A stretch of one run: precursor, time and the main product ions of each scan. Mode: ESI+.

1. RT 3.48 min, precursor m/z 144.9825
mass	Abund
121.967	1000
144.980	589
131.961	296
122.020	115
103.954	96
123.959	85
99.050	79
101.111	76
125.988	56

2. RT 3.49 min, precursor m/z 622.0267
mass	Abund
622.027	1000
331.960	211
393.978	178
442.218	152
246.989	144
236.003	137
445.883	126
544.820	115
323.128	107
247.930	104

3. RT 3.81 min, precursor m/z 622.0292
mass	Abund
622.030	1000
311.952	112
428.937	84
540.009	82
247.935	75
331.959	64
507.502	59
558.026	57
349.962	55
541.031	53

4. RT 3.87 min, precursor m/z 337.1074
mass	Abund
337.104	1000
115.076	112
300.064	108
315.189	101
279.976	98
281.207	98
202.869	94
265.077	91
321.247	91
80.951	87

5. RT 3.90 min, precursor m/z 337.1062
mass	Abund
337.106	1000
220.034	87
239.115	84
295.066	84
182.964	81
249.108	81
147.037	78
249.066	78
223.042	75
273.116	75

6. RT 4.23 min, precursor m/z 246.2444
mass	Abund
246.246	1000
144.981	112
106.088	108
228.225	79
203.998	50

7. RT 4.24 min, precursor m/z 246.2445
mass	Abund
246.246	1000
228.236	109
205.017	64
229.231	55
128.955	48

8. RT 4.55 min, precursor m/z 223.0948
mass	Abund
223.096	1000
153.962	140
168.063	120
171.064	110
208.077	110
132.031	103
182.009	103
213.980	100
169.121	97
174.969	93

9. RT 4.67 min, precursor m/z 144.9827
mass	Abund
121.967	1000
144.981	800
131.960	214
84.962	139
123.974	119
109.099	102
103.962	85
122.018	81
122.971	75
133.960	71

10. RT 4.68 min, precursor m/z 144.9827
mass	Abund
121.967	1000
144.984	905
131.959	550
122.021	182
84.965	136
121.929	136
133.964	105
106.032	100

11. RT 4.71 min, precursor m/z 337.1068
mass	Abund
337.106	1000
314.976	108
333.899	104
225.095	97
303.035	97
329.087	97
282.951	94
316.752	94
118.916	83
312.977	80

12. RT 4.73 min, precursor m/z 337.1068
mass	Abund
337.104	1000
272.853	159
316.977	141
296.991	107
244.043	104
298.953	104
122.977	100
280.128	96
322.919	96
175.019	93

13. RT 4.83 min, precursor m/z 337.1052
mass	Abund
337.105	1000
312.932	109
211.175	103
230.952	103
202.108	91
335.221	91
306.988	88
184.994	85
140.003	79
159.997	79

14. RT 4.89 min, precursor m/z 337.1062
mass	Abund
337.106	1000
298.134	132
192.928	119
283.974	119
203.026	107
261.089	107
131.972	103
313.185	103
277.148	99
296.920	99

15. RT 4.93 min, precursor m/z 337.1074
mass	Abund
337.106	1000
220.002	174
276.980	156
299.147	141
267.133	133
328.868	130
246.909	126
133.964	122
275.029	119
295.975	119

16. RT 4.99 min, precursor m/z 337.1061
mass	Abund
337.110	1000
292.973	128
249.991	105
172.965	100
282.900	82
140.978	73
237.070	73

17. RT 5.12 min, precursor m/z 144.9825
mass	Abund
121.967	1000
144.985	733
131.962	259
123.967	174
84.958	153
122.055	42

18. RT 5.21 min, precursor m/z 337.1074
mass	Abund
337.105	1000
295.889	92
291.940	87
191.989	77
289.993	77
177.984	71
279.125	71
319.210	66
153.007	64
105.033	61

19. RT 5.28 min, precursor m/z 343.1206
mass	Abund
343.120	1000
299.096	150
313.065	107
309.083	100
281.088	91
153.022	83
297.084	81
311.091	70
253.090	67
327.092	64

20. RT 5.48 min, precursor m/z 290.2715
mass	Abund
290.271	1000
242.247	255
243.250	55
223.968	41
159.006	40
152.985	38
88.079	35
122.092	35
277.877	35
131.007	34

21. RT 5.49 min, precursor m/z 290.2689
mass	Abund
290.273	1000
242.253	235
285.016	130
161.099	88
244.047	78
122.082	74
255.063	69
285.261	69
243.263	64
118.086	61

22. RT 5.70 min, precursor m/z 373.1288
mass	Abund
373.132	1000
343.081	745
358.108	372
229.051	172
344.090	117
183.031	98
279.038	95
269.075	81
271.035	79
299.052	79

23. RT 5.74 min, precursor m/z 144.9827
mass	Abund
121.967	1000
144.981	581
131.961	309
123.962	219
84.962	80
123.988	51
122.968	41

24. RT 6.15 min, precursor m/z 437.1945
mass	Abund
437.197	1000
215.099	53
237.113	49
283.109	49
417.151	38
311.921	34
383.915	31
260.858	25
279.152	23
303.123	23

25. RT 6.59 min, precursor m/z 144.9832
mass	Abund
121.967	1000
144.985	817
131.964	404
133.962	94
120.014	61
122.967	57
84.963	45

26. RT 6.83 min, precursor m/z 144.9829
mass	Abund
121.966	1000
144.983	644
131.963	263
123.963	156
122.017	47
85.042	38
133.958	38
79.013	30
103.961	28

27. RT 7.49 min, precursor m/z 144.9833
mass	Abund
121.966	1000
131.963	569
144.984	557
123.963	117
84.959	54
133.962	53
132.968	32
122.971	29
120.954	28
133.941	20

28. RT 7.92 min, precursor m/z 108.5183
mass	Abund
98.951	1000
95.967	732
97.025	585
103.988	317

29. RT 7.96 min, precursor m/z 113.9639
mass	Abund
104.010	1000
92.006	981
91.003	711
103.011	711
90.945	615
107.939	500
101.006	385
113.965	365
81.998	346

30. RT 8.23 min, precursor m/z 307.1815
mass	Abund
307.183	1000
161.134	343
147.057	127
162.134	79
292.100	53
137.011	51
271.003	51
193.003	47
237.134	46
278.909	46

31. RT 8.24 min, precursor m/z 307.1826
mass	Abund
307.183	1000
161.134	505
147.054	79
131.088	44
146.110	31
162.135	31
84.054	21
305.252	18
132.103	17
126.036	16

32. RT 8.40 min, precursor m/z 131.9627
mass	Abund
121.968	1000
107.939	76
103.947	64

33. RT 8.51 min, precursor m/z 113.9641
mass	Abund
91.006	1000
103.009	886
100.008	848
113.967	494
104.010	367
94.006	354
109.014	304
82.992	291
92.923	279
91.999	215

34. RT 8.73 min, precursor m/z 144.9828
mass	Abund
121.967	1000
144.983	565
131.962	318
123.964	93
133.961	37
103.957	14

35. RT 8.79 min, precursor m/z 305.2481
mass	Abund
259.209	1000
231.178	882
135.115	745
179.145	666
275.118	588
111.078	549
201.865	549
278.916	549
184.031	529
168.043	510

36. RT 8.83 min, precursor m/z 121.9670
mass	Abund
121.965	1000
97.992	69
79.946	58
112.966	58
102.939	49
110.079	35

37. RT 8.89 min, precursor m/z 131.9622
mass	Abund
121.967	1000
123.965	188
131.962	180
125.885	110
107.944	98
107.019	90
109.936	75

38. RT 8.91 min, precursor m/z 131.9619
mass	Abund
121.968	1000
131.959	220
105.991	84
109.943	81
113.961	62
123.960	40

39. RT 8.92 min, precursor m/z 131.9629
mass	Abund
121.966	1000
131.962	185
123.965	95
90.954	71
89.075	66
108.992	66
125.954	66
103.949	56
127.954	53
107.943	48

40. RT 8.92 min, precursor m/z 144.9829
mass	Abund
121.967	1000
144.983	676
131.963	413
123.966	175
133.959	69
132.968	16
130.961	13
122.051	13

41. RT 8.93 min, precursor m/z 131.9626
mass	Abund
121.967	1000
131.966	192
123.963	106
129.048	106
107.943	98
103.949	89
112.995	89
122.973	89
116.979	55

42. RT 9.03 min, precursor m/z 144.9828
mass	Abund
121.966	1000
144.983	583
131.962	386
123.964	135
133.960	69
122.969	16
103.956	14
128.110	13
132.958	13

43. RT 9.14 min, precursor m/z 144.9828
mass	Abund
121.967	1000
144.983	657
131.963	393
123.964	81
133.961	60
84.962	20
103.957	14
122.969	13
120.941	12

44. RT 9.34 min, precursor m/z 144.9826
mass	Abund
121.966	1000
144.983	590
131.962	320
123.965	102
133.958	41

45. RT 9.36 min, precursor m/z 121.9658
mass	Abund
121.966	1000
120.029	45
118.532	39
118.505	28
118.687	20

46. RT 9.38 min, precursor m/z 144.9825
mass	Abund
121.966	1000
144.983	513
131.962	426
123.965	123
122.970	34
133.960	30
103.954	11

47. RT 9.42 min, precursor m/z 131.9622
mass	Abund
121.966	1000
131.962	379
116.969	79
117.946	77
123.961	69
112.966	67
121.010	62
90.905	54
103.951	51

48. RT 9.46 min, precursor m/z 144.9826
mass	Abund
121.966	1000
144.983	593
131.962	275
123.964	92
133.959	40
132.964	16
122.970	14

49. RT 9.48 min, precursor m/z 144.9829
mass	Abund
121.967	1000
144.983	511
131.962	322
123.965	131
133.959	47
122.968	21

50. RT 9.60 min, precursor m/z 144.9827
mass	Abund
121.966	1000
144.983	502
131.962	323
123.965	155
133.961	75
122.970	32
132.959	12

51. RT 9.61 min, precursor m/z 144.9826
mass	Abund
121.966	1000
144.983	571
131.962	316
123.965	120
122.966	29
103.954	19
133.962	14

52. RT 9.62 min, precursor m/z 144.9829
mass	Abund
121.967	1000
144.983	774
131.962	343
123.965	114
133.962	30
103.954	17
122.968	14

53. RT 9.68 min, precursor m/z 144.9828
mass	Abund
121.967	1000
144.983	612
131.962	318
123.964	76
133.961	25
103.956	18

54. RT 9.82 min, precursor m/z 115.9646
mass	Abund
92.000	1000
101.005	648
115.966	344
92.999	280
105.008	240
95.003	232
104.009	192
82.994	144

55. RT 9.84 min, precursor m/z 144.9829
mass	Abund
121.967	1000
144.983	549
131.962	295
123.965	91
133.961	68
122.967	20
103.954	11

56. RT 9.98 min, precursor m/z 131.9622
mass	Abund
121.966	1000
131.962	372
123.967	63
103.954	43
107.933	40
109.939	38

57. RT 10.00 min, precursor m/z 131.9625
mass	Abund
121.965	1000
123.965	180
107.928	88

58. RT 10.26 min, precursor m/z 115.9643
mass	Abund
91.999	1000
92.999	948
104.008	901
115.965	311
74.939	161
82.994	119
93.129	73

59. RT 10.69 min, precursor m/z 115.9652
mass	Abund
92.999	1000
91.999	933
83.996	622
82.997	367
104.012	367
105.009	333
102.005	267
92.949	222

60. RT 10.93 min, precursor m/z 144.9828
mass	Abund
121.967	1000
144.983	531
131.962	260
123.965	149
133.960	33
122.968	16
132.962	10

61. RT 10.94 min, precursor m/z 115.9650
mass	Abund
91.999	1000
93.001	354
82.996	342
115.965	297
104.012	279
102.004	133
104.940	82

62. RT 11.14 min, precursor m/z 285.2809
mass	Abund
285.283	1000
95.086	172
101.060	153
176.971	148
123.114	133
159.140	128
209.184	128
149.129	118
83.088	113
230.209	113

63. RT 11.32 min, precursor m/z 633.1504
mass	Abund
633.150	1000
356.076	58
505.968	57
357.069	49
373.089	48
178.973	39
299.047	38
585.028	38
91.059	36
630.291	36

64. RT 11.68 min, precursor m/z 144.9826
mass	Abund
121.966	1000
144.983	702
131.962	343
123.965	119
133.960	40
103.955	16
122.970	13

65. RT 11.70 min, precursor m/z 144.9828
mass	Abund
121.967	1000
144.983	509
131.962	357
123.966	113
133.960	39
103.955	22
122.970	12
132.963	12

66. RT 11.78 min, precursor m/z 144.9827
mass	Abund
121.966	1000
144.983	536
131.962	335
123.964	95
133.959	48
122.969	17
103.956	14
132.963	11

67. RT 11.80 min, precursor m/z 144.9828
mass	Abund
121.967	1000
144.983	574
131.962	355
123.965	104
133.961	41
122.969	14
103.956	13

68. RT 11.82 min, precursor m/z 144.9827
mass	Abund
121.967	1000
144.983	505
131.962	364
123.965	129
133.960	49
122.970	15

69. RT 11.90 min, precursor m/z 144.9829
mass	Abund
121.967	1000
144.983	540
131.962	364
123.965	139
133.961	44
103.955	24
122.968	18

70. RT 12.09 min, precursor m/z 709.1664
mass	Abund
707.167	1000
709.164	499
405.343	71
296.889	65
707.258	59
232.971	55
170.078	52
297.078	52
173.998	48
197.977	48

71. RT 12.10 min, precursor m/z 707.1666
mass	Abund
707.166	1000
266.995	57
179.067	51
578.045	38
266.018	37
333.092	36
372.098	36
679.962	36
168.046	32
371.077	32

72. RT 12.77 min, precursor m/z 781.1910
mass	Abund
781.187	1000
223.065	89
371.101	75
372.108	71
355.073	58
299.064	47
446.120	46
226.055	37
356.082	35
357.066	35

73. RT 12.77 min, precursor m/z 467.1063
mass	Abund
467.106	1000
465.232	68
185.018	63
227.038	63
239.091	48
381.189	45
397.188	43
431.054	40
464.342	40
464.398	35

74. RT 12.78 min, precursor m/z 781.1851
mass	Abund
781.194	1000
445.122	70
355.074	46
372.102	44
87.090	40
504.111	40
357.072	39
373.102	37
274.935	34
302.070	34

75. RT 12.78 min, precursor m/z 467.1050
mass	Abund
467.104	1000
227.056	101
213.873	89
253.959	89
180.074	81
423.102	78
465.056	70
164.920	66
361.037	66
173.979	62

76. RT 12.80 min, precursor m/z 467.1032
mass	Abund
467.105	1000
123.042	190
299.110	151
163.077	132
351.215	127
323.013	117
441.332	117
151.044	112
168.974	107
241.064	102

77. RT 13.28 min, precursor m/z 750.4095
mass	Abund
709.382	1000
710.385	636
711.379	567
693.351	232
712.383	197
471.154	170
487.180	130
694.362	109
653.325	93
695.341	91

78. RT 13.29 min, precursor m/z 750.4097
mass	Abund
709.385	1000
710.384	563
711.379	508
712.390	144
693.354	111
695.343	50
694.355	42
299.023	31
315.061	30
471.127	28

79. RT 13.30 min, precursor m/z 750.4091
mass	Abund
709.384	1000
710.381	366
711.382	350
712.381	141
693.352	97
694.356	47
653.320	31
695.344	31
219.098	28
489.164	28

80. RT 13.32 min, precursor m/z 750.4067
mass	Abund
709.383	1000
710.387	428
711.383	426
712.384	136
693.350	103
695.351	55
331.143	31
387.210	29
713.391	27
694.355	24

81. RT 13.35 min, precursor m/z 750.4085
mass	Abund
709.383	1000
710.386	395
711.383	386
712.384	130
693.350	103
694.352	53
695.351	35
471.153	29
331.147	27
487.182	25

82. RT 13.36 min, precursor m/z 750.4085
mass	Abund
709.383	1000
711.383	412
710.385	403
712.385	135
693.352	93
694.354	50
695.352	47
331.148	37
387.211	35
471.156	31

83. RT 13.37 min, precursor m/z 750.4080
mass	Abund
709.382	1000
711.381	437
710.386	434
712.387	156
693.351	95
694.353	50
331.147	40
695.348	32
219.095	26
487.185	21

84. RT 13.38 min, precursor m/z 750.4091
mass	Abund
709.383	1000
710.386	475
711.382	469
712.384	146
693.350	119
694.357	55
695.350	46
219.094	39
331.147	29
713.385	28

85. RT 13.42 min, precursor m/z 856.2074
mass	Abund
856.215	1000
299.063	132
371.106	116
447.120	113
355.077	109
224.060	103
357.060	95
446.111	93
356.065	89
431.099	80

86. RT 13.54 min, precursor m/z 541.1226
mass	Abund
541.124	1000
283.052	56
521.143	53
302.063	47
80.959	45
268.998	44
267.134	42
301.060	42
505.116	40
139.979	38

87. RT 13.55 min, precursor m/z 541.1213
mass	Abund
541.122	1000
506.109	77
505.104	67
539.168	56
299.062	52
300.060	52
521.148	52
507.107	51
538.158	51
301.050	44

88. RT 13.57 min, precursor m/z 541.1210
mass	Abund
541.119	1000
301.060	406
538.146	174
285.032	165
416.035	125
522.148	125
517.864	116
282.277	112
299.076	112
361.035	112

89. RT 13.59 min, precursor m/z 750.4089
mass	Abund
709.383	1000
711.390	564
710.383	506
712.393	182
693.353	93
713.399	64
388.210	47
331.139	41
299.025	37
369.199	34

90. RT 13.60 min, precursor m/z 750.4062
mass	Abund
709.382	1000
710.394	618
711.382	499
693.352	378
750.412	175
712.380	150
487.187	117
695.362	96
341.195	63
387.223	63

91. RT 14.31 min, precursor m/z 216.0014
mass	Abund
173.990	1000
87.976	410
216.001	133
173.955	93
141.003	66
175.100	61
150.974	56
193.110	56
213.126	56
125.088	43

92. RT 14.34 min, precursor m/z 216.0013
mass	Abund
173.992	1000
87.979	574
216.001	270
175.990	122
212.124	97
175.002	85
195.139	82
173.970	77
214.130	77
90.975	71

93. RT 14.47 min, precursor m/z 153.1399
mass	Abund
153.142	1000
121.967	197
123.956	108
111.067	98
124.087	98
131.955	56
139.104	43

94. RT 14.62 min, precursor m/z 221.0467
mass	Abund
162.010	1000
138.992	901
148.990	393
164.008	364
140.992	162
150.069	132
150.987	103
140.976	96
148.970	96
156.983	96

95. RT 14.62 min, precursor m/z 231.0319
mass	Abund
171.996	1000
148.979	468
158.973	219
173.988	171
231.030	159
172.995	126
201.972	126
150.977	98
191.998	94
207.015	94

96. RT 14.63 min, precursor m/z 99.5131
mass	Abund
97.011	1000
88.004	593
89.006	338
79.000	225
98.008	108

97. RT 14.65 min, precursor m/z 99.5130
mass	Abund
88.005	1000
97.010	715
98.008	246
89.002	222
79.001	115
83.998	73
92.999	72
91.010	50
92.952	39
93.935	36

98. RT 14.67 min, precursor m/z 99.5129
mass	Abund
97.010	1000
88.004	603
89.003	291
78.999	218
98.008	63
77.998	60
93.001	60
88.083	56
96.011	50
94.943	45

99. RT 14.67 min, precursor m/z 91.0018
mass	Abund
88.004	1000
89.002	236
79.001	138
84.993	81
81.998	62
87.974	50
78.001	44
74.962	37
79.997	30
86.946	30

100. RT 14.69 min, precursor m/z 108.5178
mass	Abund
87.005	1000
78.002	467
98.013	252
98.951	224
82.994	138
96.009	138
87.066	129
78.999	124
106.016	124
80.931	114

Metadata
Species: Citrus sinensis
Instrument: maXis 4G
Extract: ethanol
Material: leaf
Strain: Valencia orange
Data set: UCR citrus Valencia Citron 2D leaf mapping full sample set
